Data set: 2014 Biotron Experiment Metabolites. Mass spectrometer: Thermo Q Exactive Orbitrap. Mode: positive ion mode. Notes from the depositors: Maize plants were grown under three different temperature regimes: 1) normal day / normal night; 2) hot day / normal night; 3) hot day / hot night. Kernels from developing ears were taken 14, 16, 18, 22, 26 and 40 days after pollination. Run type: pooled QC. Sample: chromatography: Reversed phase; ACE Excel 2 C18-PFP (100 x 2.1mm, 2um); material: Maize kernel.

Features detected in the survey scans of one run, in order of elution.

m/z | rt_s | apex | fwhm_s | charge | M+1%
172.0087 | 61 | 1.3e5 | 11 | - | -
169.0135 | 61 | 6.5e4 | 12 | - | -
166.0184 | 61 | 8.2e4 | 12 | - | -
143.0026 | 61 | 6.9e4 | 13 | - | -
167.0171 | 61 | 6.8e4 | 11 | - | -
202.9960 | 61 | 5.3e4 | 15 | - | -
222.9748 | 61 | 5.3e4 | 11 | - | -
145.9977 | 62 | 5.2e4 | 11 | - | -
124.0373 | 63 | 6.3e4 | 193 | - | -
137.0596 | 63 | 4.8e4 | 3 | - | -
139.0500 | 63 | 4.4e4 | 3 | - | -
155.9937 | 65 | 1.5e5 | 11 | - | -
208.9593 | 65 | 5.1e4 | 11 | - | -
132.9778 | 66 | 9.8e4 | 8 | - | -
153.0549 | 66 | 4.7e4 | 7 | - | -
154.9933 | 66 | 7.8e4 | 6 | - | -
152.0028 | 67 | 6.8e4 | 10 | - | -
145.0497 | 67 | 6.3e4 | 309 | - | -
153.0018 | 67 | 6.1e4 | 8 | - | -
138.0552 | 67 | 5.5e4 | 2 | - | -
137.0597 | 67 | 4.4e4 | 5 | - | -
128.9869 | 67 | 8.1e4 | 9 | - | -
154.9979 | 67 | 5.9e4 | 8 | - | -
139.0504 | 67 | 4.5e4 | 5 | - | -
158.9771 | 67 | 3.9e5 | 9 | - | -
108.0448 | 67 | 5.1e4 | 3 | - | -
129.9861 | 68 | 6.4e4 | 9 | - | -
131.9821 | 68 | 6.1e4 | 9 | - | -
181.9929 | 68 | 1.5e5 | 10 | - | -
138.0551 | 68 | 5.9e4 | 4 | - | -
139.0503 | 70 | 4.5e4 | 2 | - | -
142.0257 | 70 | 7.1e4 | 153 | - | -
139.0503 | 71 | 4.4e4 | 4 | - | -
108.0449 | 72 | 4.8e4 | 3 | - | -
153.0549 | 73 | 4.4e4 | 14 | - | -
103.0395 | 73 | 7.4e4 | 298 | - | -
83.0499 | 73 | 5.2e4 | 120 | - | -
154.9933 | 74 | 1.1e5 | 8 | - | -
137.0597 | 74 | 5.2e4 | 5 | - | -
113.0239 | 75 | 3.2e5 | 302 | - | -
231.9335 | 75 | 4.4e4 | 23 | - | -
108.0447 | 76 | 4.4e4 | 3 | - | -
118.9635 | 76 | 6.8e4 | 8 | - | -
138.0552 | 76 | 5.7e4 | 7 | - | -
112.0511 | 76 | 9.2e4 | 15 | - | -
157.9931 | 77 | 1.7e5 | 105 | - | -
137.0599 | 78 | 5.3e4 | 8 | - | -
120.0240 | 78 | 2.3e5 | 51 | - | -
139.0504 | 78 | 4.7e4 | 16 | - | -
98.5127 | 79 | 4.4e4 | 8 | - | -
88.5256 | 80 | 1.1e5 | 109 | - | -
91.0282 | 80 | 2.3e5 | 67 | - | -
114.0303 | 80 | 1.1e5 | 36 | - | -
79.5203 | 80 | 1.0e5 | 68 | - | -
92.5228 | 80 | 7.2e4 | 55 | - | -
143.9775 | 83 | 4.4e4 | 19 | - | -
140.9619 | 83 | 6.7e4 | 320 | - | -
100.0593 | 84 | 4.4e4 | 227 | - | -
154.9933 | 84 | 1.2e5 | 16 | - | -
153.0550 | 84 | 4.5e4 | 19 | - | -
137.0597 | 85 | 4.7e4 | 2 | - | -
81.5213 | 85 | 2.4e5 | 7 | - | -
185.9887 | 85 | 5.2e4 | 313 | - | -
108.0442 | 85 | 4.6e4 | 5 | - | -
70.0133 | 86 | 2.9e5 | 112 | - | -
104.5239 | 86 | 1.5e5 | 3 | - | -
89.0353 | 86 | 1.3e5 | 327 | - | -
102.5361 | 86 | 7.3e4 | 3 | - | -
126.0553 | 86 | 1.4e5 | 21 | - | -
81.5213 | 87 | 1.7e5 | 3 | - | -
160.9727 | 87 | 1.1e5 | 304 | - | -
200.9724 | 87 | 5.3e5 | 258 | - | -
172.9772 | 87 | 5.1e5 | 9 | - | -
141.0142 | 87 | 5.0e5 | 7 | - | -
181.9929 | 87 | 3.8e5 | 6 | - | -
155.9744 | 87 | 3.7e5 | 6 | - | -
162.9915 | 87 | 3.1e5 | 6 | - | -
172.0187 | 87 | 2.0e5 | 7 | - | -
214.9881 | 87 | 1.9e5 | 5 | - | -
191.9718 | 87 | 1.8e5 | 5 | - | -
167.9716 | 87 | 1.7e5 | 7 | - | -
139.0185 | 87 | 1.6e5 | 9 | - | -
163.0182 | 87 | 1.2e5 | 4 | - | -
197.0008 | 87 | 1.1e5 | 5 | - | -
132.9586 | 87 | 9.4e4 | 5 | - | -
190.9876 | 87 | 8.7e4 | 9 | - | -
199.0013 | 87 | 8.4e4 | 6 | - | -
157.9808 | 87 | 6.9e4 | 6 | - | -
144.0238 | 87 | 6.8e4 | 8 | - | -
156.9817 | 87 | 6.4e4 | 7 | - | -
137.0597 | 87 | 5.0e4 | 3 | - | -
218.9832 | 87 | 4.9e4 | 12 | - | -
177.9562 | 87 | 3.6e5 | 9 | - | -
164.0301 | 87 | 3.3e5 | 6 | - | -
149.9612 | 87 | 2.7e5 | 8 | - | -
173.9850 | 87 | 2.6e5 | 6 | - | -
149.0027 | 87 | 1.7e5 | 9 | - | -
140.0021 | 87 | 1.5e5 | 5 | - | -
116.9864 | 87 | 1.4e5 | 7 | - | -
121.0080 | 87 | 1.2e5 | 9 | - | -
